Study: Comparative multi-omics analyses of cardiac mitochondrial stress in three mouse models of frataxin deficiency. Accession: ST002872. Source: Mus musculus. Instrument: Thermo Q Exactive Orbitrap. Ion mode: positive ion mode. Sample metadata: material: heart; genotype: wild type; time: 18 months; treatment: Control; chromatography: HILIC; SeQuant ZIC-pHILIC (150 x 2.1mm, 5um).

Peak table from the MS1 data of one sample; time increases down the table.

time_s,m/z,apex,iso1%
928,270.148,4.1e4,-
929,74.096,2.8e5,-
929,307.161,3.8e4,-
929,488.094,2.4e4,-
931,90.091,1.2e5,-
931,74.071,1.1e5,-
931,466.112,9.5e4,17
935,155.081,4.9e4,-
940,154.061,2.5e4,-
940,318.037,2.5e4,-
941,127.098,3.6e5,-
941,70.065,6.1e4,-
941,175.105,4.5e4,-
943,175.110,2.4e5,-
943,175.129,8.8e4,-
943,358.029,4.1e4,-
943,175.102,3.2e4,-
944,341.003,1.1e5,-
944,175.108,8.1e4,-
944,317.059,7.2e4,-
944,179.090,5.2e4,-
944,157.108,4.4e4,-
944,175.133,3.4e4,-
944,509.022,2.8e4,-
944,165.066,2.5e4,-
944,193.133,2.3e4,-
944,135.055,2.3e4,-
944,511.011,2.2e4,-
944,131.129,2.2e4,-
945,386.206,2.7e5,16
945,355.085,8.4e4,-
945,371.212,4.0e4,-
945,164.070,3.0e4,-
945,180.074,2.2e4,-
947,295.077,8.1e4,-
947,349.230,3.9e4,-
947,213.074,2.4e4,-
947,188.175,2.3e4,-
947,163.086,2.2e4,-
948,219.083,2.2e5,5
948,129.113,9.3e4,-
948,70.065,7.4e4,-
948,391.052,3.0e4,-
948,131.118,2.4e4,-
948,172.112,2.4e4,-
949,175.125,2.1e5,-
949,211.096,3.9e4,-
949,193.143,3.6e4,-
949,279.093,3.1e4,-
949,393.041,2.8e4,-
949,319.119,2.3e4,-
950,145.108,1.1e5,-
950,146.092,5.1e4,-
950,110.060,4.3e4,-
950,126.102,2.9e4,-
954,173.103,1.4e5,-
954,523.997,8.7e4,-
954,128.082,5.2e4,-
954,134.071,4.4e4,-
954,174.087,3.0e4,-
956,151.096,1.2e5,-
958,598.067,1.3e5,17
958,603.023,5.2e4,-
958,405.009,5.1e4,-
958,422.035,3.0e4,-
958,166.052,2.7e4,-
960,119.060,2.3e4,-
964,189.134,2.1e5,-
965,355.944,2.2e4,-
967,311.944,2.3e4,-
972,313.933,2.2e4,-
972,274.994,2.2e4,-
973,281.967,2.8e4,-
973,377.925,2.7e4,-
975,293.988,5.8e4,-
976,456.857,2.2e4,-
977,346.982,5.7e4,-
977,220.925,4.1e4,-
979,331.944,3.3e4,-
983,88.050,3.1e4,-
989,261.121,6.2e4,-
989,166.052,2.3e4,-
991,432.887,3.7e4,-
991,260.171,3.5e4,-
992,132.071,2.7e4,-
994,370.982,2.6e4,-
995,275.978,7.9e4,-
995,375.937,5.2e4,-
998,116.070,4.0e5,-
998,147.076,3.6e5,6
998,104.107,2.1e5,-
998,144.102,1.1e5,-
998,137.046,1.0e5,-
998,268.103,9.3e4,-
998,220.118,9.2e4,-
998,146.117,9.0e4,-
999,126.022,1.5e5,-
999,170.092,1.2e5,-
999,133.074,3.8e4,-
999,132.072,3.1e4,-
999,169.097,2.8e4,-
999,132.081,2.6e4,-
999,134.081,2.3e4,-
1000,92.070,2.9e4,-
1003,132.073,2.6e4,-
1006,354.035,2.5e4,-
1014,183.974,6.7e4,-
1016,393.297,9.7e4,-
1016,339.970,7.6e4,-
1016,454.869,6.2e4,-
1016,161.071,3.5e4,-
1016,242.907,2.7e4,-
1016,236.073,2.4e4,-
1016,140.070,2.2e4,-
1016,164.082,2.2e4,-
1018,262.906,3.7e4,-
1020,126.022,2.8e5,-
1020,142.948,2.1e5,-
1020,133.074,5.8e4,-
1022,153.066,4.2e4,-
1030,164.930,2.2e5,-
1032,222.001,7.3e4,-
1032,329.005,3.8e4,-
1035,105.042,2.5e5,-
1035,88.076,1.2e5,-
1035,96.044,7.8e4,-
1035,88.112,3.7e4,-
1035,140.070,2.3e4,-
1041,153.066,3.7e4,-
1043,204.922,3.9e4,-
1043,186.912,3.9e4,-
1046,107.967,2.7e4,-
1047,226.904,3.2e4,-
1049,476.851,3.9e4,-
1053,139.050,4.8e4,-
1054,147.076,3.8e5,-
1054,204.123,3.5e5,-
1054,130.050,2.4e5,-
1054,229.154,1.9e5,-
1054,160.133,1.7e5,-
1054,148.060,1.5e5,-
1054,133.074,9.1e4,-
1054,104.107,5.8e4,-
1054,115.063,3.3e4,-
1054,140.070,2.3e4,-
1055,136.048,7.7e4,-
1057,198.001,6.6e4,-
1057,146.165,3.8e4,-
1057,153.066,3.6e4,-
1057,143.039,3.4e4,-
1057,144.023,2.2e4,-
1058,233.078,2.5e4,-
1061,168.946,1.1e5,-
1062,351.937,9.1e4,-
1062,186.995,5.3e4,-
1062,144.592,3.0e4,-
1062,316.080,2.8e4,-
1062,422.864,2.3e4,-
1062,296.918,2.2e4,-
1063,452.880,6.8e4,-
1063,234.917,5.1e4,-
1063,338.936,4.5e4,-
1063,146.019,3.4e4,-
1063,262.977,3.2e4,-
1065,228.064,4.3e4,-
1065,536.861,3.1e4,48
1065,404.908,2.8e4,-
1066,316.954,2.9e4,-
1066,394.301,2.2e4,-
1069,204.045,1.2e5,-
1069,405.199,5.2e4,24
1069,216.011,3.1e4,-
1070,240.011,6.6e4,-
1070,315.970,3.6e4,-
1070,260.959,2.5e4,-
1070,274.910,2.2e4,-
1072,374.903,1.2e5,-
1072,418.892,5.3e4,-
1074,144.927,5.6e4,-
1074,109.076,4.1e4,-
1074,210.956,3.3e4,-
1074,416.913,3.1e4,-
1074,182.982,2.7e4,-
1074,250.949,2.4e4,-
1076,298.944,1.3e5,-
1076,162.034,1.2e5,-
1076,264.011,6.5e4,-
1076,185.050,5.3e4,-
1076,296.926,5.0e4,-
1076,258.022,3.0e4,-
1077,203.060,1.9e5,7
1077,245.071,4.6e4,-
1078,168.123,5.1e4,-
1078,136.075,3.3e4,-
1078,304.003,2.8e4,-
1082,225.072,1.7e5,11
1082,183.061,1.4e5,-
1082,206.027,6.7e4,-
1082,247.004,5.3e4,-
1082,224.088,3.9e4,-
